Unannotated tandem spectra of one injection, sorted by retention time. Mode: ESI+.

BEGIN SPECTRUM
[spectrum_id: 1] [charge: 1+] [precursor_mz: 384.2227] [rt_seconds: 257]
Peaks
295.3539,100
254.7680,77
322.1928,74
68.9983,63
53.9662,63
END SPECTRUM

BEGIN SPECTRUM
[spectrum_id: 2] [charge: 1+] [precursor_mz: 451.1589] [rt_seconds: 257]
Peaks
451.1571,100
419.1385,6
433.1916,5
391.1443,5
197.8352,4
419.1804,4
405.2016,3
79.0291,3
301.2252,3
132.8816,3
128.0697,3
373.1338,3
380.4076,3
147.0419,3
360.1049,3
359.0143,2
52.0296,2
123.1221,2
155.0450,2
121.8717,2
51.0641,2
END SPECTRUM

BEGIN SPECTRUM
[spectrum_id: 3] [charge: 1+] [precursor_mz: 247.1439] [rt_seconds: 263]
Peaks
247.1461,100
202.1220,67
230.1169,37
212.1063,7
187.1111,6
215.0826,5
229.1367,5
187.0743,4
188.1058,4
174.0908,4
201.1249,3
237.1015,3
218.1049,3
173.0956,3
227.0486,3
201.0897,3
202.0870,3
204.1380,3
159.0798,3
174.1267,3
241.0641,3
219.1153,2
159.1150,2
232.0881,2
229.0990,2
205.1218,2
200.0935,2
232.1246,2
END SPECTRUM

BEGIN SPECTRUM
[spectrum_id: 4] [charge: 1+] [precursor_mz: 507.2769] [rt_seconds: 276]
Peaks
507.2788,100
489.1744,1
END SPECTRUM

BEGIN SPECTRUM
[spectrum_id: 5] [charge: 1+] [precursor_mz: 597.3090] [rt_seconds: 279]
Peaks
597.3045,100
181.0865,4
312.1185,3
182.0806,3
579.2020,3
112.0758,3
137.0598,3
364.6706,3
325.0981,3
477.8498,3
243.0845,3
184.0738,3
95.0491,3
86.0965,3
446.8840,3
589.8764,3
565.1829,2
285.0648,2
160.0600,2
398.4057,2
237.9347,2
107.0483,2
163.0757,2
103.0387,2
151.0742,2
180.8783,2
119.8920,2
157.9477,2
END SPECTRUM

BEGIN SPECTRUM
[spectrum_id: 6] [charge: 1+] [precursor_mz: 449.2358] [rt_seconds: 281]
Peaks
449.2307,100
417.1619,2
431.1327,1
375.2987,1
403.1469,1
405.1476,1
375.1526,1
431.1770,1
389.1685,1
387.1399,1
204.9109,1
417.1169,1
293.6838,1
231.1917,1
318.1778,1
424.0977,1
419.6896,1
60.0220,1
325.9200,1
151.1646,1
189.9458,1
269.7152,1
76.0969,1
END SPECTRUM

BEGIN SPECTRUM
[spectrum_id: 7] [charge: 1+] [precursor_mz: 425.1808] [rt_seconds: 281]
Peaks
425.1757,100
381.1512,9
336.0453,5
384.1285,4
173.2049,4
393.1648,4
132.0639,3
186.1350,3
81.0428,3
55.0352,3
127.9863,3
61.0792,3
331.7728,3
65.0508,3
187.1448,3
155.1402,3
68.0388,3
END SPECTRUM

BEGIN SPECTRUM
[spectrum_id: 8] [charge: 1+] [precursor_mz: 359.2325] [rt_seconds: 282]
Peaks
359.2350,100
205.1331,31
135.0801,12
161.0959,9
164.1068,7
341.2203,7
107.0850,7
342.2059,6
149.0958,6
196.1323,5
312.1966,5
133.1008,5
122.0956,4
178.1223,4
327.1356,4
160.1116,3
END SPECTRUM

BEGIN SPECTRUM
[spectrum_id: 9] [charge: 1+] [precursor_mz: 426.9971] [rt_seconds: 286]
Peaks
365.1514,100
395.1314,62
367.1303,52
409.1338,47
353.1227,36
383.1617,34
186.1369,31
280.0106,31
407.2582,30
54.9224,29
186.1704,28
177.0901,28
279.1726,27
120.9209,27
END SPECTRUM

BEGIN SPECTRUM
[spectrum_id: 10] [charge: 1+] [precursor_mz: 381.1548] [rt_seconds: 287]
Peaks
381.1494,100
349.1418,6
END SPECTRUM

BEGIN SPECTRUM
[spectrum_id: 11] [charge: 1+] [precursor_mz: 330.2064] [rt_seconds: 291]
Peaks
330.2062,100
228.1229,1
302.1382,1
312.1234,1
160.1116,1
284.1295,1
312.0882,1
238.1065,1
316.2155,1
270.1149,1
217.1214,1
270.1328,1
312.1601,1
298.1076,1
END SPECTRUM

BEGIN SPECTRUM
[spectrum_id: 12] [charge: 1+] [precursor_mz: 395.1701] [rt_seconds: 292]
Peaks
395.1252,100
395.1671,43
395.2160,24
395.2653,16
395.0619,6
394.2159,5
394.2545,3
END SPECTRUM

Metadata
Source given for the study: environmental samples
Mass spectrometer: LTQ Orbitrap Elite
Preparation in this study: Water extracted by PPL solid-phase extraction; aerosol collected on quartz fiber filters and extracted; LC-MS/MS in positive mode on LTQ Orbitrap Elite.
Method: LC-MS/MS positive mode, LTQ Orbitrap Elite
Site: Border Field
Latitude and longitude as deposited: 32.54 N, 117.13 W
Setting: surf zone
Material: seawater or river water
Extract: PPL solid-phase extraction
Study: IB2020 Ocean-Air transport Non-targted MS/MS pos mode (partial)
